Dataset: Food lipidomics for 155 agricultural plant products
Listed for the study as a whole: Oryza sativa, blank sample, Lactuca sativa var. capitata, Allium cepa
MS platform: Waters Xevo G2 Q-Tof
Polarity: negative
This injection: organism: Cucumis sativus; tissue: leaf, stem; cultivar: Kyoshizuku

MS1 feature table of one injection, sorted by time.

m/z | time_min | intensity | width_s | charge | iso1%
107.0255 | 13.87 | 3.3e2 | 2 | - | -
219.8462 | 13.87 | 6.0e2 | 10 | - | -
134.0340 | 13.87 | 3.3e2 | 2 | - | -
169.8342 | 13.88 | 2.2e2 | 2 | - | -
142.8800 | 13.88 | 3.3e2 | 1 | - | -
261.8922 | 13.88 | 2.2e2 | 2 | - | -
137.0084 | 13.88 | 2.2e2 | 2 | - | -
180.9231 | 13.89 | 5.3e2 | 4 | - | -
322.7158 | 13.89 | 3.2e2 | 4 | - | -
106.0414 | 13.89 | 2.7e2 | 2 | - | -
178.9750 | 13.89 | 2.1e2 | 2 | - | -
100.9277 | 13.89 | 1.9e2 | 2 | - | -
162.8370 | 13.90 | 3.8e2 | 1 | - | -
160.8433 | 13.90 | 2.3e2 | 4 | - | -
134.0370 | 13.90 | 2.0e2 | 2 | - | -
109.0399 | 13.90 | 7.3e2 | 4 | - | -
199.8037 | 13.90 | 4.0e2 | 2 | - | -
168.9859 | 13.90 | 3.7e2 | 2 | - | -
195.8128 | 13.91 | 5.2e2 | 4 | - | -
141.8671 | 13.91 | 2.3e2 | 2 | - | -
163.8438 | 13.91 | 3.1e2 | 2 | - | -
214.8803 | 13.92 | 4.6e2 | 4 | - | -
121.0438 | 13.92 | 2.3e2 | 3 | - | -
341.0493 | 13.92 | 2.0e2 | 3 | - | -
206.9724 | 13.93 | 3.3e2 | 3 | - | -
210.9497 | 13.93 | 2.2e2 | 2 | - | -
136.8625 | 13.93 | 2.3e2 | 5 | - | -
257.8209 | 13.93 | 2.0e2 | 2 | - | -
132.8676 | 13.94 | 6.0e2 | 5 | - | -
125.8724 | 13.94 | 2.6e2 | 2 | - | -
134.0387 | 13.94 | 1.9e2 | 1 | - | -
187.8625 | 13.95 | 4.1e2 | 3 | - | -
243.8981 | 13.96 | 2.6e2 | 4 | - | -
176.8419 | 13.97 | 7.5e2 | 4 | - | -
693.4558 | 13.97 | 3.9e2 | 1 | - | -
160.8387 | 13.97 | 3.4e2 | 3 | - | -
669.4465 | 13.97 | 2.1e2 | 2 | - | -
189.8559 | 13.97 | 2.1e2 | 2 | - | -
189.8608 | 13.97 | 3.5e2 | 2 | - | -
106.0411 | 13.97 | 2.6e2 | 2 | - | -
